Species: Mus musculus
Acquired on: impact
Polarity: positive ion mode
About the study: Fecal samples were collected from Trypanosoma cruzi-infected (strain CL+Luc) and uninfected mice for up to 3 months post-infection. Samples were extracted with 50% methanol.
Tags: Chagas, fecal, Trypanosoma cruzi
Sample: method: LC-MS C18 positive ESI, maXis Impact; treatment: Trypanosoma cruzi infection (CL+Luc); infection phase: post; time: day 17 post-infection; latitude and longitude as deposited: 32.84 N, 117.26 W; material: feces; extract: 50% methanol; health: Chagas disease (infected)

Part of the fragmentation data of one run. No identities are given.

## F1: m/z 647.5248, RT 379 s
strong (>30%): 279.235
medium (5-30%): 95.090 109.106 137.136 243.215 261.226 280.239 297.245 298.247
weak (<5%): 161.136 262.229

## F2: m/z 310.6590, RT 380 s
strong (>30%): 123.048 238.043 248.026 266.037
medium (5-30%): 95.092 105.076 107.090 119.090 121.106 137.063 139.077 145.106 147.121 159.121 161.136 184.011 186.025 199.149 202.022 204.036 213.166 220.031 222.047 227.182 230.016 239.048 239.183 240.057 249.029 254.209 265.217 267.041 284.047
weak (<5%): 109.106 133.106 249.190

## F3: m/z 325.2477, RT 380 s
strong (>30%): 153.095 195.142 279.236 307.230
medium (5-30%): 69.076 85.106 93.075 95.090 109.105 111.121 121.106 139.079 139.115 155.111 196.147 209.159 223.173 251.242 280.239 308.237
weak (<5%): 107.090 125.065 137.101 197.157 237.190

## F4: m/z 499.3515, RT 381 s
strong (>30%): 497.320
medium (5-30%): 131.076 149.100 184.076 333.242 461.291 461.795 462.293 496.301 497.804
weak (<5%): 123.051 124.043 157.106 161.138 355.224 479.314

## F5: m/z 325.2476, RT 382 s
strong (>30%): 153.095 279.235 307.230
medium (5-30%): 79.061 81.076 93.075 95.089 107.090 109.104 111.122 121.107 125.067 139.116 154.101 155.111 195.142 196.150 197.157 209.157 223.171 251.239 280.238 308.235
weak (<5%): 119.090 135.121 181.164 195.177 223.144

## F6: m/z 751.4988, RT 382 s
strong (>30%): 131.075 679.461 680.465
medium (5-30%): 132.078 681.469

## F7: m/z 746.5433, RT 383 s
strong (>30%): 131.075
medium (5-30%): 103.080 117.096 132.079 175.137 189.116 247.158 679.461
weak (<5%): 305.199

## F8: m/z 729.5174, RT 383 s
strong (>30%): 131.075
medium (5-30%): 103.080 117.096 132.078 175.137 189.117

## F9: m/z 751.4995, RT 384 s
strong (>30%): 131.075 679.461 680.466
medium (5-30%): 132.079

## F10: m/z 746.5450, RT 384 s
strong (>30%): 131.075
medium (5-30%): 103.080 117.095 132.078 175.137 189.116 247.157 679.459

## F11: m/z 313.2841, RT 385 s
strong (>30%): 81.075 83.090 93.075 95.090 107.090 109.106 121.105 133.106 135.121 147.121 149.137
medium (5-30%): 67.060 69.076 79.059 91.059 97.070 97.106 105.075 111.084 111.121 119.090 123.121 125.101 137.101 137.136 139.116 150.140 151.115 161.136 163.153 175.152 189.167 245.230 263.242 265.219 293.215

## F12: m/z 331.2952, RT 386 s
strong (>30%): 81.075 83.091 93.074 95.091 97.106 107.090 109.106 121.105 123.121 133.105 135.121 147.121 149.137 161.137 163.152 245.230 263.240
medium (5-30%): 69.076 79.060 91.059 97.070 105.074 111.085 111.121 119.090 125.100 137.100 137.138 139.116 151.116 151.153 165.132 175.152 179.147 189.168 281.250

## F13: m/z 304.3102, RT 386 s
strong (>30%): 91.059 212.241
medium (5-30%): 92.063 213.244

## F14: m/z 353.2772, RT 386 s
strong (>30%): 179.037
medium (5-30%): 180.039 197.047

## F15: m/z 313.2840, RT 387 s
strong (>30%): 69.076 81.075 83.091 93.075 95.090 97.107 107.090 109.106 119.091 121.105 133.106 135.121 147.121 149.137
medium (5-30%): 67.060 79.060 91.060 96.093 97.069 105.074 110.109 111.084 111.121 123.084 123.121 125.101 137.101 137.137 139.116 151.154 161.138 163.151 175.152 245.229 263.238 265.219

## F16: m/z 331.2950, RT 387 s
strong (>30%): 81.075 83.091 93.074 95.090 97.106 107.090 109.105 119.089 121.106 133.106 135.121 147.121 149.137 161.137 163.152 175.152 245.230 263.242
medium (5-30%): 69.076 79.060 91.059 97.070 105.075 111.085 111.121 123.121 125.100 137.100 137.136 139.116 151.117 153.131 165.130 181.162 189.168 281.250

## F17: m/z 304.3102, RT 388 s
strong (>30%): 91.059 212.241
medium (5-30%): 92.062 213.243

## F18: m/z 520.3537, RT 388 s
strong (>30%): 184.077
medium (5-30%): 86.101 104.112 125.004 185.081
weak (<5%): 502.330

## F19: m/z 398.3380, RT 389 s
strong (>30%): 85.034
medium (5-30%): 81.075 93.074 95.091 105.073 109.106 121.107 123.122 131.090 133.104 135.120 144.107 145.107 147.120 149.134 159.121 160.124 161.135 162.138 173.137 175.153 185.134 187.153 199.151 201.164 213.170 255.212 339.258 379.320 396.347
weak (<5%): 107.090 119.090 177.169 215.187 340.268 381.318

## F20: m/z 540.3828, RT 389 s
strong (>30%): 120.085 166.091 321.261 339.269 504.350
medium (5-30%): 95.091 104.111 109.105 119.089 121.092 135.120 136.081 145.106 147.122 149.138 161.136 167.094 182.085 184.077 201.167 213.168 215.182 229.159 243.181 245.197 248.130 297.223 340.276 341.187 483.251 484.245 505.352 522.360 537.343 538.301 538.352

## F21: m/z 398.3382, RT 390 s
strong (>30%): 85.033
medium (5-30%): 95.089 107.091 109.105 119.088 121.105 123.120 133.106 135.121 137.137 144.105 145.105 147.121 148.126 149.136 159.121 161.136 163.152 173.135 199.152 215.182 237.225 339.256 381.321 396.350
weak (<5%): 131.089 136.123 189.168 193.164 213.170 379.315 380.316

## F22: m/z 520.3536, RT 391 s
strong (>30%): 184.077
medium (5-30%): 86.101 104.112 125.005 185.080 517.389
weak (<5%): 517.313 518.393

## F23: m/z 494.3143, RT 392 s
strong (>30%): 188.148 222.131 335.213
medium (5-30%): 130.069 189.151 223.134 258.120 336.217
weak (<5%): 131.073 164.110

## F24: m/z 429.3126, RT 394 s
strong (>30%): 353.251 393.282 411.290
medium (5-30%): 95.090 105.075 107.091 109.105 119.090 123.121 131.091 133.107 143.091 145.106 147.123 155.090 157.108 159.121 161.100 161.134 173.101 173.136 183.121 197.136 199.152 209.136 210.143 211.150 223.149 227.147 275.203 293.209 354.253 365.288 394.282 412.294 427.248

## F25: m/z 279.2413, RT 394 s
strong (>30%): 81.075 95.090 109.106
medium (5-30%): 67.061 79.060 82.077 93.074 105.074 107.090 121.106 123.120 131.090 133.108 135.121 137.137 147.118 149.138
weak (<5%): 91.059 119.089 122.111 149.103 159.120

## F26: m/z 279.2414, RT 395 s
strong (>30%): 81.076 95.091 109.105
medium (5-30%): 67.060 79.060 91.059 93.076 105.075 107.090 110.108 121.106 123.122 133.106
weak (<5%): 135.121 147.121 149.099

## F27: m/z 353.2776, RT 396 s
strong (>30%): 351.254
medium (5-30%): 195.069 311.189 325.207 329.207 331.144 335.189 343.217 351.184
weak (<5%): 119.091 121.103 179.034 283.109 333.167

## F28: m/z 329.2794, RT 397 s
strong (>30%): 81.075 93.074 95.091 107.090 109.106 121.105 135.121 139.116 261.225 279.235
medium (5-30%): 67.061 69.075 79.060 83.091 91.058 97.070 97.106 105.075 119.091 122.108 123.121 131.090 133.105 137.135 145.106 147.121 149.137 151.116 159.121 161.136 169.127 173.135 187.142 243.214 262.227 280.237

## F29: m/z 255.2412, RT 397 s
strong (>30%): 253.220
medium (5-30%): 69.074 79.060 81.075 83.090 85.033 93.076 95.090 97.033 97.070 107.090 109.106 111.086 121.106 125.064 135.121 139.116 149.136 197.155
weak (<5%): 97.106 163.153 211.173

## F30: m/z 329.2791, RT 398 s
strong (>30%): 81.076 93.075 95.090 107.090 109.106 121.105 123.121 133.106 135.121 147.122 261.224 279.236
medium (5-30%): 67.060 69.075 79.059 83.091 91.060 97.070 97.106 105.074 119.090 131.090 137.100 137.137 139.117 145.105 149.136 151.117 155.111 159.120 161.136 163.154 173.136 243.213 262.227 280.238
